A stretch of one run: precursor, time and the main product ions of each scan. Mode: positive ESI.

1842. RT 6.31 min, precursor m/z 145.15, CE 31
127.01 1.00 / 85.11 0.48 / 99.07 0.19

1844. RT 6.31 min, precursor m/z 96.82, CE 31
69.21 1.00 / 79.21 0.39 / 97.05 0.34 / 55.16 0.24 / 68.41 0.18

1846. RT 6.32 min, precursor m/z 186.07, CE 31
153.87 1.00 / 110.10 0.21 / 167.04 0.18 / 168.11 0.10 / 169.06 0.08 / 171.82 0.05

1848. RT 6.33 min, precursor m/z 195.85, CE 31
163.96 1.00

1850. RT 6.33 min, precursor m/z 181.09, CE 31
148.98 1.00 / 134.14 0.62 / 133.14 0.42 / 135.11 0.15 / 163.06 0.11 / 162.07 0.07 / 152.09 0.07 / 105.07 0.05

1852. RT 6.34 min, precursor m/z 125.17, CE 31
107.04 1.00 / 93.05 0.11 / 125.04 0.10

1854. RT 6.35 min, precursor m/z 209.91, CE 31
177.92 1.00 / 167.16 0.19 / 139.04 0.16 / 192.06 0.15 / 163.12 0.10 / 176.92 0.09 / 191.17 0.09 / 164.03 0.09 / 182.07 0.08 / 180.00 0.05 / 181.03 0.05 / 179.11 0.04 / 193.11 0.04

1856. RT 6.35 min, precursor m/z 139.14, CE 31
121.05 1.00 / 107.07 0.43 / 139.04 0.09 / 125.01 0.08

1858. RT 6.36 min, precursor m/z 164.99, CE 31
133.01 1.00 / 132.00 0.95 / 133.98 0.56 / 118.05 0.22 / 149.92 0.05

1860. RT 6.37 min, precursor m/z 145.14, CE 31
127.04 1.00 / 85.10 0.47 / 99.11 0.19

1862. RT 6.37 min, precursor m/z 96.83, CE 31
69.13 1.00 / 55.26 0.22 / 79.12 0.19 / 68.38 0.19 / 96.95 0.11 / 56.39 0.05

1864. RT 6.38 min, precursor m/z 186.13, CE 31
110.10 1.00 / 167.08 0.97 / 169.03 0.58 / 168.09 0.56 / 153.94 0.40 / 170.08 0.24 / 157.25 0.20 / 126.08 0.19 / 139.14 0.18 / 140.11 0.15 / 153.10 0.14 / 141.12 0.11 / 143.12 0.11 / 111.13 0.11 / 158.16 0.10 / 149.12 0.07 / 155.06 0.07 / 159.10 0.07 / 123.18 0.07 / 142.09 0.06 / 138.10 0.06 / 151.09 0.05

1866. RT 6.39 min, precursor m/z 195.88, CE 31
164.06 1.00

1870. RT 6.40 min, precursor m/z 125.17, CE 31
107.05 1.00 / 93.05 0.11 / 124.98 0.10

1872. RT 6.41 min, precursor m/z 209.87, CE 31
177.97 1.00 / 163.02 0.13 / 139.06 0.11 / 167.11 0.10 / 177.16 0.09 / 192.10 0.08 / 164.00 0.07 / 191.20 0.07 / 179.97 0.05 / 181.99 0.05

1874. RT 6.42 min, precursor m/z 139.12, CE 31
121.05 1.00 / 107.04 0.36 / 138.98 0.08 / 125.06 0.07 / 95.12 0.05 / 83.06 0.04

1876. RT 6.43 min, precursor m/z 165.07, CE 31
132.99 1.00 / 131.98 0.81 / 133.98 0.48 / 117.99 0.18

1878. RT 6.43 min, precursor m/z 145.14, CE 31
127.02 1.00 / 85.10 0.38 / 99.16 0.24

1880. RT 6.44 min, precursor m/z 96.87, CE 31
79.09 1.00 / 69.24 0.81 / 55.17 0.47 / 78.46 0.14 / 56.10 0.12

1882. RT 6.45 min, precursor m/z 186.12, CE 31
167.04 1.00 / 110.12 0.96 / 168.19 0.56 / 169.04 0.53 / 170.07 0.48 / 153.94 0.22 / 157.16 0.22 / 126.05 0.16 / 139.14 0.15 / 140.12 0.14 / 143.06 0.12 / 123.09 0.11 / 158.18 0.10 / 111.15 0.09 / 141.06 0.08 / 151.17 0.08 / 153.07 0.08 / 149.08 0.07 / 155.06 0.07 / 124.98 0.06 / 142.10 0.06 / 150.23 0.05

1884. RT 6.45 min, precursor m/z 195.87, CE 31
163.98 1.00

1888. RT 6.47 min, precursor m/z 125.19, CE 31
107.05 1.00 / 125.06 0.11 / 93.06 0.11

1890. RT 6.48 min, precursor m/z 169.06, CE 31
151.08 1.00 / 141.10 0.54 / 137.03 0.40 / 123.13 0.19 / 150.09 0.15 / 152.08 0.11 / 140.08 0.09 / 109.18 0.07 / 107.11 0.06 / 125.11 0.05

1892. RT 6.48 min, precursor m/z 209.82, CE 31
177.93 1.00 / 163.05 0.19 / 139.04 0.13 / 167.07 0.11 / 164.01 0.09 / 192.06 0.08 / 176.91 0.07 / 191.05 0.06 / 182.10 0.04

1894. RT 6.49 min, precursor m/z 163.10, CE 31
132.04 1.00 / 107.06 0.65 / 133.92 0.60 / 131.01 0.24 / 117.98 0.23 / 89.07 0.19 / 145.03 0.19 / 117.05 0.15 / 129.98 0.11 / 143.99 0.05 / 149.97 0.05 / 119.05 0.04 / 101.11 0.04 / 135.07 0.04

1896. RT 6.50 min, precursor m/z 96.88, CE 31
79.01 1.00 / 69.19 0.46 / 96.96 0.14 / 68.20 0.04

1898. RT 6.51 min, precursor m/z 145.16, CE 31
127.03 1.00 / 85.13 0.35 / 99.10 0.25

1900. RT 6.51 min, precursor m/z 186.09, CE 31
167.05 1.00 / 110.11 0.96 / 169.04 0.74 / 170.07 0.64 / 168.14 0.52 / 153.98 0.30 / 157.15 0.26 / 139.15 0.19 / 140.13 0.17 / 143.05 0.15 / 126.13 0.13 / 151.13 0.12 / 141.11 0.11 / 123.22 0.11 / 152.99 0.11 / 111.15 0.11 / 158.29 0.11 / 149.15 0.08 / 138.18 0.07 / 120.10 0.07 / 104.13 0.07 / 155.09 0.06

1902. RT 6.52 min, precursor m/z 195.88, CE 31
163.98 1.00

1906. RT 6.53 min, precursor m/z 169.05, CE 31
151.12 1.00 / 141.19 0.56 / 137.02 0.33 / 150.30 0.20 / 123.24 0.15 / 140.25 0.09 / 152.14 0.07 / 107.16 0.06 / 109.16 0.06 / 122.37 0.04

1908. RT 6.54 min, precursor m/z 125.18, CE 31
107.04 1.00 / 93.16 0.11 / 125.10 0.10

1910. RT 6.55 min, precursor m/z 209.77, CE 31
177.88 1.00 / 163.00 0.22 / 167.07 0.10 / 139.08 0.09 / 163.99 0.08 / 192.09 0.07 / 191.09 0.06

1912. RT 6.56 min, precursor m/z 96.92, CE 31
79.07 1.00 / 69.17 0.15 / 55.08 0.05

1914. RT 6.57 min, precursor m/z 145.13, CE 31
127.01 1.00 / 85.09 0.39 / 99.18 0.23

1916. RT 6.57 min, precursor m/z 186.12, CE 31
167.04 1.00 / 110.11 0.91 / 170.02 0.88 / 169.07 0.86 / 168.26 0.66 / 153.97 0.22 / 157.09 0.20 / 139.08 0.17 / 140.16 0.16 / 143.05 0.15 / 123.21 0.14 / 158.11 0.12 / 153.12 0.12 / 151.09 0.10 / 111.20 0.10 / 126.21 0.09 / 141.06 0.09 / 120.14 0.08 / 149.22 0.08 / 104.12 0.07 / 77.07 0.06 / 138.10 0.06

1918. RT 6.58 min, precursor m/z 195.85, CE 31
163.94 1.00

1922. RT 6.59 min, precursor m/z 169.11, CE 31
151.08 1.00 / 141.18 0.52 / 136.93 0.23 / 123.12 0.20 / 150.23 0.11 / 152.15 0.07 / 140.19 0.07 / 109.17 0.06 / 107.19 0.06

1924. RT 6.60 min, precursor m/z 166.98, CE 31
134.98 1.00 / 149.06 0.37 / 120.10 0.37 / 121.10 0.30 / 139.17 0.14 / 148.29 0.13 / 134.00 0.12 / 138.10 0.12 / 123.06 0.06 / 107.17 0.04 / 137.13 0.04

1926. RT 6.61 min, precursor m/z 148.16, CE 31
130.04 1.00 / 129.07 0.62 / 102.11 0.45 / 121.01 0.43 / 101.08 0.14 / 88.09 0.07 / 131.15 0.05

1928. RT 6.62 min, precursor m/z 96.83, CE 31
79.06 1.00 / 69.18 0.08 / 55.23 0.04

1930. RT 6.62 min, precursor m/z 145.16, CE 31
127.04 1.00 / 85.12 0.38 / 99.07 0.25

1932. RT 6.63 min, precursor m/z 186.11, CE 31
170.10 1.00 / 169.00 0.83 / 167.05 0.83 / 110.11 0.82 / 168.08 0.43 / 157.06 0.23 / 143.12 0.18 / 153.98 0.14 / 139.11 0.14 / 120.11 0.13 / 104.06 0.12 / 140.11 0.11 / 123.20 0.11 / 111.19 0.11 / 153.11 0.10 / 151.20 0.09 / 141.10 0.09 / 158.18 0.09 / 149.21 0.09 / 95.08 0.09 / 126.08 0.08 / 77.00 0.08

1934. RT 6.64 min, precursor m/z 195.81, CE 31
163.95 1.00

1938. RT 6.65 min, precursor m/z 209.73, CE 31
177.87 1.00 / 163.04 0.19 / 167.13 0.10 / 139.17 0.08 / 191.09 0.07 / 192.09 0.07 / 164.02 0.07 / 182.02 0.04

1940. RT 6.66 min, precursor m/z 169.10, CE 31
151.09 1.00 / 141.11 0.36 / 123.15 0.17 / 136.97 0.14 / 150.23 0.13 / 107.12 0.07 / 152.14 0.06 / 140.24 0.05 / 109.11 0.05

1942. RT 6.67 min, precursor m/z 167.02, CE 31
135.03 1.00 / 149.07 0.62 / 120.10 0.57 / 121.12 0.53 / 139.10 0.22 / 138.14 0.17 / 148.15 0.15 / 133.99 0.10 / 150.09 0.09 / 123.19 0.09 / 107.18 0.08 / 125.12 0.06 / 124.12 0.06 / 152.96 0.05 / 137.01 0.05 / 135.98 0.05 / 122.28 0.05 / 105.14 0.04

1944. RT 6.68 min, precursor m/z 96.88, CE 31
79.11 1.00 / 69.19 0.07

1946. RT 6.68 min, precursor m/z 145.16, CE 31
127.03 1.00 / 85.10 0.41 / 99.06 0.24

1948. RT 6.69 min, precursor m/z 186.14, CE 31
170.07 1.00 / 167.10 0.72 / 169.07 0.68 / 110.19 0.65 / 168.27 0.51 / 143.00 0.20 / 157.06 0.19 / 139.17 0.16 / 123.22 0.15 / 120.09 0.14 / 151.15 0.11 / 154.02 0.11 / 77.06 0.10 / 140.11 0.09 / 95.09 0.09 / 104.17 0.09 / 141.12 0.08 / 111.18 0.08 / 153.12 0.08 / 158.17 0.07 / 126.08 0.07 / 138.09 0.06

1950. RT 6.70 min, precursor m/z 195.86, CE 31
163.95 1.00

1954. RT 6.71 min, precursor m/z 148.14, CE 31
130.05 1.00 / 129.09 0.47 / 102.10 0.45 / 121.08 0.30 / 101.11 0.12 / 88.19 0.06 / 131.15 0.05

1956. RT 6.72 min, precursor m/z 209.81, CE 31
177.89 1.00 / 163.02 0.16 / 167.17 0.10 / 139.04 0.09 / 164.01 0.07 / 191.08 0.05 / 192.09 0.05 / 181.95 0.04

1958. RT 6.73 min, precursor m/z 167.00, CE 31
149.05 1.00 / 135.00 0.96 / 120.13 0.91 / 121.18 0.89 / 139.15 0.35 / 138.12 0.33 / 148.04 0.22 / 123.19 0.20 / 134.02 0.17 / 107.22 0.15 / 125.18 0.13 / 150.12 0.10 / 152.81 0.09 / 122.13 0.09 / 124.14 0.08 / 135.97 0.08 / 105.16 0.06 / 137.08 0.05 / 140.12 0.05 / 132.98 0.04 / 132.01 0.04

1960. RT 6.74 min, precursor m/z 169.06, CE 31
151.08 1.00 / 141.12 0.36 / 123.21 0.14 / 150.22 0.13 / 136.96 0.08 / 107.10 0.07 / 109.10 0.06 / 152.07 0.06 / 140.11 0.05

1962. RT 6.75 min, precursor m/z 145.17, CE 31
127.05 1.00 / 85.10 0.38 / 99.11 0.25

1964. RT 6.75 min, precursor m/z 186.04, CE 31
170.09 1.00 / 167.13 0.69 / 169.05 0.55 / 110.12 0.54 / 168.08 0.27 / 157.11 0.18 / 143.13 0.16 / 119.99 0.13 / 139.11 0.11 / 140.17 0.10 / 123.14 0.10 / 104.12 0.10 / 95.18 0.09 / 111.16 0.07 / 151.16 0.07 / 154.04 0.06 / 142.40 0.06 / 149.13 0.06 / 153.02 0.06 / 77.07 0.06 / 158.19 0.06 / 126.18 0.06

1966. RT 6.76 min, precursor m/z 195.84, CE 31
163.91 1.00 / 178.02 0.04

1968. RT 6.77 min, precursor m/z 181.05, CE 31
134.12 1.00 / 149.06 0.84 / 133.17 0.61 / 163.05 0.26 / 135.12 0.24 / 152.05 0.15 / 162.08 0.12 / 164.03 0.04 / 132.25 0.04

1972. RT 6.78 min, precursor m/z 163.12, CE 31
132.00 1.00 / 107.08 0.83 / 133.93 0.67 / 145.05 0.29 / 118.00 0.23 / 117.12 0.22 / 89.06 0.21 / 131.08 0.18 / 119.04 0.12 / 129.99 0.09 / 135.06 0.08 / 144.10 0.06 / 105.03 0.06 / 146.02 0.05 / 101.24 0.05 / 150.02 0.05 / 116.16 0.04

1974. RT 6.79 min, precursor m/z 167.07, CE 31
121.12 1.00 / 120.10 0.96 / 149.06 0.92 / 134.96 0.67 / 139.16 0.49 / 138.10 0.36 / 148.14 0.27 / 123.15 0.21 / 150.17 0.15 / 125.19 0.13 / 124.15 0.11 / 107.11 0.11 / 105.09 0.10 / 133.93 0.09 / 122.04 0.07 / 109.11 0.06 / 111.07 0.06 / 135.94 0.05 / 97.19 0.05 / 140.22 0.05

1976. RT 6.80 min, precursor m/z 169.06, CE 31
151.09 1.00 / 141.11 0.42 / 123.15 0.16 / 150.19 0.14 / 107.19 0.07 / 109.23 0.06 / 140.14 0.06 / 152.12 0.06 / 136.97 0.05

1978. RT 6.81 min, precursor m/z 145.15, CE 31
127.09 1.00 / 85.07 0.38 / 99.09 0.24

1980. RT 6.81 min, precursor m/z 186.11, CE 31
170.08 1.00 / 167.09 0.78 / 110.11 0.76 / 169.02 0.69 / 168.08 0.42 / 142.95 0.19 / 139.13 0.17 / 157.04 0.16 / 120.03 0.13 / 140.13 0.13 / 123.17 0.13 / 104.09 0.11 / 151.11 0.10 / 95.08 0.09 / 111.09 0.08 / 126.13 0.08 / 77.16 0.07 / 158.15 0.07 / 153.12 0.06 / 153.97 0.06 / 142.25 0.05 / 141.16 0.05

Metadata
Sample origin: Rattus norvegicus
Acquired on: Thermo Q Exactive Orbitrap
Study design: Study of cerebral metabolite pools in rat brain after acute cocaine injection and after withdrawal following repeated cocaine, compared with controls.
Method: positive mode, reversed phase C18-PFP
Material: brain tissue
This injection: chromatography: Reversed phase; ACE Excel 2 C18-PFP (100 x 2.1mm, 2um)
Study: Cocaine administration and withdrawal
Repository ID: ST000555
